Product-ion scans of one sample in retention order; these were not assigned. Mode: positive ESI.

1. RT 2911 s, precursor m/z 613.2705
239.1678;26
269.2233;5
327.2913;95
340.0139;13
355.0877;9
356.0890;17
357.0511;18
358.0659;21
594.7339;9
596.1376;100

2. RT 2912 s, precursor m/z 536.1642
149.0450;48
167.0555;16
221.0844;11
223.0637;10
239.0950;7
281.0514;57
299.0620;100
341.0179;9
344.9767;21
359.0289;16
415.0369;43

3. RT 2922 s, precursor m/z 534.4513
293.2745;4
346.3383;4
347.3803;7
348.2305;13
364.3260;5
434.4754;4
448.3937;5
461.5612;7
474.5243;8
475.4569;8
476.5669;6
479.4149;11
487.6724;5
498.6558;4
499.4486;4
502.5477;8
506.6793;5
516.5052;100
517.4157;34
518.0502;7

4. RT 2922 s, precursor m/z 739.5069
184.0733;100
185.0768;14
556.4422;7
598.4902;5
608.6712;5
624.3924;7
680.4382;14

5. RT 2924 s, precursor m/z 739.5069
184.1115;17
556.5104;10
598.5832;23
608.8099;7
623.4971;4
624.5179;8
627.5325;4
665.6658;4
679.5415;51
680.5396;100
681.5333;7
721.5923;22
722.4880;5

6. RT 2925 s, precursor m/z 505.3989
193.2026;5
283.0924;7
309.3159;5
343.3904;5
375.2580;6
391.4427;6
403.3840;12
417.2390;12
419.3922;5
429.4799;6
447.4431;13
449.2001;13
459.5179;5
461.4259;5
469.9011;9
474.8381;4
477.4847;6
486.6518;5
487.5413;100
488.5400;7
489.1454;7
497.5092;6

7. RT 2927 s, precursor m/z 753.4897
146.9817;92
147.9850;4
184.0735;10
547.4728;10
548.4747;34
569.4536;26
570.4575;100
693.4443;14
694.4496;67

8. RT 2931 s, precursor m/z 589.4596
251.2417;7
265.2660;7
313.2663;5
339.3669;8
419.4806;4
477.5206;6
487.3428;5
501.5632;6
513.4501;4
515.5251;7
527.6809;6
529.5099;17
530.5729;8
531.5159;44
533.3445;10
543.6544;8
545.4386;5
553.7170;5
557.4628;7
570.5980;12
571.5551;100
572.5436;11

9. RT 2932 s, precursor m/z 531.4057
111.1430;5
273.1895;40
291.1754;29
345.2716;100
513.4659;59

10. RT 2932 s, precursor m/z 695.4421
137.0960;7
146.9820;6
179.1430;5
184.0732;39
185.0769;13
186.0775;8
193.1584;14
221.1533;61
227.2002;7
228.2036;7
255.2313;8
256.2357;9
307.1094;19
363.1718;100
419.2343;29
499.2619;9
527.2551;20
535.2964;7
555.3224;10
583.3174;14
591.3589;5
639.3805;6

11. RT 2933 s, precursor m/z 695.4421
363.2801;8
419.2840;21
475.3588;25
583.4030;9
621.4940;7
639.4917;82
647.5413;100
661.5203;5
677.5891;14

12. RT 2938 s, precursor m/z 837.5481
146.9818;75
184.0733;34
185.0773;4
207.9980;8
227.1994;9
547.4717;35
569.4535;100
654.6151;24
693.4456;65
752.5194;45
778.6124;7

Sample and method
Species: Homo sapiens
Mass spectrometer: LTQ Orbitrap Velos
Sample: time: 12 h; material: primary lung fibroblasts; method: lipidomics LC-MS/MS, HSST3 column, positive mode; treatment: mock infection (control)
Project: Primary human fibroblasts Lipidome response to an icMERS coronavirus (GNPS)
